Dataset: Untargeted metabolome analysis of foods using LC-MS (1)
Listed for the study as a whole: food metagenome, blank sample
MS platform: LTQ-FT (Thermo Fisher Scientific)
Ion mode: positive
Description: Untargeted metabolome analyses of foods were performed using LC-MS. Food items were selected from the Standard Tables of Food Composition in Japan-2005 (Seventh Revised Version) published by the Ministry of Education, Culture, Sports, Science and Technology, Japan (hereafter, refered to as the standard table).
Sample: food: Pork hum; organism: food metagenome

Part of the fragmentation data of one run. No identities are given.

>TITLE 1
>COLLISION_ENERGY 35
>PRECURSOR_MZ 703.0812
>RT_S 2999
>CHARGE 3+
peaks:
626.457 16.5
654.830 3.2
664.279 100.0
665.799 3.9
683.596 3.2
834.205 21.3
939.043 42.2
939.648 58.0
996.091 55.8
1898.538 5.6
1903.704 3.9
1932.484 4.7
1987.546 4.2
1999.649 20.9

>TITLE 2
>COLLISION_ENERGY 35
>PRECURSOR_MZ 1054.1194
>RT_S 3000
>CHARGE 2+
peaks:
939.539 79.5
941.240 20.5
956.543 15.9
996.143 100.0
1151.787 23.9
1152.776 26.2
1460.980 25.4
1462.045 29.5
1668.031 18.3
1961.437 17.8
1981.089 70.4
1992.595 29.1
1993.948 20.6
1994.627 27.5

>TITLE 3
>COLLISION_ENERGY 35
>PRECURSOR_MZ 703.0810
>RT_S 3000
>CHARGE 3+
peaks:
626.386 11.3
654.973 4.2
664.234 100.0
683.662 4.1
834.222 21.4
939.310 72.3
940.162 7.4
995.824 45.4
1939.752 27.2
1961.611 5.7
1962.588 26.4
1972.100 3.2
1979.287 4.2
1996.618 7.7

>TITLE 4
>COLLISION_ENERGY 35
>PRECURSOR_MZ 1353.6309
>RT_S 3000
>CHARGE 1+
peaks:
478.364 37.3
692.694 21.5
759.539 21.5
905.321 16.4
908.574 30.0
922.158 25.1
1013.477 5.7
1137.982 70.1
1154.303 100.0
1226.490 48.9
1233.589 17.1
1243.082 12.8

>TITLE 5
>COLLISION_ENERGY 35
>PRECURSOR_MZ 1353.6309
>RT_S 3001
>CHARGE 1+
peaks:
685.418 42.7
849.363 33.1
909.018 60.2
909.634 45.1
1012.781 53.7
1020.359 34.2
1095.452 44.9
1245.379 57.9
1273.133 52.8
1295.871 80.5
1311.182 100.0
1316.113 54.5
1320.569 97.4
1333.137 58.4

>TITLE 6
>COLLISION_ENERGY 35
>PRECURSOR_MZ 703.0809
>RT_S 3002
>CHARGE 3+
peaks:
588.561 4.0
626.538 15.6
664.259 100.0
665.716 3.7
834.217 21.8
939.341 97.0
995.807 59.4
1839.826 9.8
1961.050 4.3
1972.528 3.6
1999.969 11.8

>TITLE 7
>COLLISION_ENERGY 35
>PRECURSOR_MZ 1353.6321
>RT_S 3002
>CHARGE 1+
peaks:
979.098 36.9
1025.924 20.4
1104.223 27.1
1112.489 21.4
1136.457 65.3
1137.485 93.5
1272.182 21.3
1276.777 57.2
1303.565 18.5
1313.818 59.5
1320.099 100.0
1331.299 31.9
1332.012 92.7
1334.676 74.4

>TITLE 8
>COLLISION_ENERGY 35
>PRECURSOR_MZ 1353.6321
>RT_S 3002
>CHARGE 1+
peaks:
566.225 40.9
812.429 24.8
956.212 57.9
992.779 30.4
1084.768 27.5
1147.915 24.0
1189.607 43.6
1238.539 20.8
1297.679 54.0
1304.306 42.2
1308.691 78.3
1316.069 100.0
1334.865 20.5
1335.566 45.8

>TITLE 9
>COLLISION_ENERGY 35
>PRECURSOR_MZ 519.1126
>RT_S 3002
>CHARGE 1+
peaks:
271.102 100.0

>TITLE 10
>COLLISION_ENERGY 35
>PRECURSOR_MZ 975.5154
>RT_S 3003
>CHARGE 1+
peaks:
358.258 14.4
440.533 33.0
580.628 13.8
674.380 22.7
695.668 28.4
706.203 38.2
814.383 26.4
818.009 28.7
861.137 18.7
882.006 46.1
892.261 100.0
892.899 47.9
952.296 47.4
960.266 66.2

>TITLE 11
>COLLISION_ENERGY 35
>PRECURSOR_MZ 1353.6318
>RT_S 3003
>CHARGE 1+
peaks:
625.562 44.5
691.889 28.6
908.789 64.6
1040.136 21.3
1043.636 60.1
1064.703 48.2
1222.701 22.0
1245.893 100.0
1275.742 41.8
1310.294 26.3
1319.074 74.8
1331.182 43.9
1333.632 43.0
1334.562 24.8

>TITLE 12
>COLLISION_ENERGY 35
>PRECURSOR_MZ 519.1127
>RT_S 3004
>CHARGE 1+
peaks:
271.053 100.0

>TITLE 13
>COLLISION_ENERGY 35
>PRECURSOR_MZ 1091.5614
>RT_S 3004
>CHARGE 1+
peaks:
431.947 20.5
615.643 58.2
675.334 94.3
723.934 36.5
831.905 59.5
855.401 47.2
861.267 31.4
899.034 34.2
910.844 54.1
918.563 57.9
939.359 51.2
1042.690 59.7
1046.737 100.0
1073.077 47.1

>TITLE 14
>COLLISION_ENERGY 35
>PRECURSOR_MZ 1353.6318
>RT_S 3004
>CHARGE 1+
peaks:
908.931 100.0
909.831 56.6
1022.386 31.1
1188.421 16.0
1250.731 16.3
1277.522 25.0
1293.889 27.9
1295.985 20.1
1301.892 24.7
1303.984 25.5
1310.442 22.6
1319.184 75.8
1320.062 32.2
1334.647 36.3

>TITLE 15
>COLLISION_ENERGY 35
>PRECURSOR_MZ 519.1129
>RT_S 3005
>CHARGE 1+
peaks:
271.099 100.0

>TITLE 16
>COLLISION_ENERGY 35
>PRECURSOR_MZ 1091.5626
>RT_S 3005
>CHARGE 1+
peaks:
339.291 20.2
557.529 19.2
595.042 68.2
633.524 15.7
756.895 32.2
843.258 33.7
847.205 100.0
947.552 68.6
962.753 19.0
972.532 27.7
992.338 58.3
1045.125 34.1
1053.821 16.4
1072.168 86.9

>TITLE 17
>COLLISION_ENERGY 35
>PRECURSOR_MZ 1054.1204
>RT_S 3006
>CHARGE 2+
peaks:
939.389 31.1
940.119 64.1
996.593 100.0
1152.730 27.4
1153.765 21.4
1461.994 25.8
1463.021 25.0
1668.921 20.6
1959.740 23.9
1983.822 25.8
1988.645 25.1
1993.939 32.0
1995.886 25.2
1999.031 27.5

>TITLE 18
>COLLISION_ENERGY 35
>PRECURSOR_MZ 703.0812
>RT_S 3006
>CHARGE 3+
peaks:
626.637 12.0
664.375 100.0
834.379 11.8
939.373 59.9
940.002 30.5
995.895 29.6
996.629 17.3
1874.005 6.8
1898.005 11.1
1943.088 24.1
1955.693 6.5
1960.817 14.5
1995.471 9.3
1999.276 9.0

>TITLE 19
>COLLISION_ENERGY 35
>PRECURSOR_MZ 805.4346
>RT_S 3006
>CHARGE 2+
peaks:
476.313 26.0
722.365 28.9
743.491 53.9
767.934 27.4
769.820 35.4
772.105 25.3
787.600 42.4
796.056 26.9
906.170 100.0
980.880 49.7
981.496 49.5
997.773 32.7
1007.786 30.4
1093.197 32.3

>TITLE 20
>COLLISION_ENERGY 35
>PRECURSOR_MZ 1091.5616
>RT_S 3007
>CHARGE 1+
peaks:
342.738 58.5
493.476 31.7
552.736 23.8
582.484 29.8
673.602 25.4
757.141 29.5
802.488 26.9
838.900 31.3
840.599 66.2
896.680 28.9
909.098 81.2
919.258 25.7
1005.312 88.2
1010.783 100.0

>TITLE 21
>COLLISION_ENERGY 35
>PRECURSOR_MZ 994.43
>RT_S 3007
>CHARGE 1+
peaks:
562.268 7.4
570.171 4.2
582.426 3.0
588.290 7.2
606.149 5.0
976.440 100.0

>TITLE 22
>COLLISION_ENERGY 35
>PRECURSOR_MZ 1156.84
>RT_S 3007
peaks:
571.318 22.1
600.854 31.7
862.645 31.6
945.561 31.3
992.955 55.8
1002.697 29.9
1018.539 65.5
1021.609 29.1
1110.743 19.7
1115.815 100.0
1118.037 25.9
1126.720 83.7
1135.466 21.2
1153.834 35.7

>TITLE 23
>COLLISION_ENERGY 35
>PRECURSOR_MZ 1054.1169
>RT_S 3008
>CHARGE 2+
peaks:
939.837 94.7
941.858 25.4
996.002 33.8
996.678 100.0
1095.762 20.6
1151.988 23.6
1152.845 34.2
1153.768 19.8
1461.975 36.4
1462.999 24.2
1668.054 27.1
1854.529 24.4
1975.676 21.1
1979.211 37.4

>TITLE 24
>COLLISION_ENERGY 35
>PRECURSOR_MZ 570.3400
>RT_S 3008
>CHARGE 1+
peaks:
394.281 7.1
412.318 79.1
452.340 4.6
516.456 17.7
534.401 43.0
551.748 3.8
552.484 100.0

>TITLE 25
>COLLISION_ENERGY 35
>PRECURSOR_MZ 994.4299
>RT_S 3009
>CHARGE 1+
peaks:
588.348 5.5
606.321 7.6
786.401 4.5
948.300 3.4
958.424 9.1
976.384 100.0

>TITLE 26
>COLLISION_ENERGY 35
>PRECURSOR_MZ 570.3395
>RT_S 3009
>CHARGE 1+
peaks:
184.081 3.8
394.189 6.1
412.249 84.0
452.128 3.8
516.336 18.3
534.479 46.2
552.388 100.0

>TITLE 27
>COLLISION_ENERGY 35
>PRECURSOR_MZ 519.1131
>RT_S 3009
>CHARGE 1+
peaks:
271.078 100.0
272.159 83.6

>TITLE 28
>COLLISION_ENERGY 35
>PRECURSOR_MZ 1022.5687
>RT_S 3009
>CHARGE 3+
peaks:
803.531 62.7
958.256 73.3
983.722 42.3
986.606 54.4
1084.820 45.0
1151.794 44.3
1162.563 35.2
1163.212 41.6
1313.619 97.5
1871.373 70.5
1941.374 37.8
1946.038 64.1
1988.096 41.3
1998.839 100.0

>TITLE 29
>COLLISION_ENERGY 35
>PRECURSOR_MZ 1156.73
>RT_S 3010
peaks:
707.588 27.7
749.382 23.9
828.886 25.9
846.688 22.5
934.454 18.8
999.688 21.3
1025.941 29.3
1077.656 20.2
1080.837 72.4
1107.120 22.8
1115.850 100.0
1116.616 23.2
1137.002 37.4
1137.966 19.0

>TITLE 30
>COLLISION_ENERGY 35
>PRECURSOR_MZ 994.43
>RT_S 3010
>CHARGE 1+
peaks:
562.447 5.5
588.438 6.2
606.367 8.5
786.231 4.3
790.263 3.2
958.237 3.9
976.493 100.0
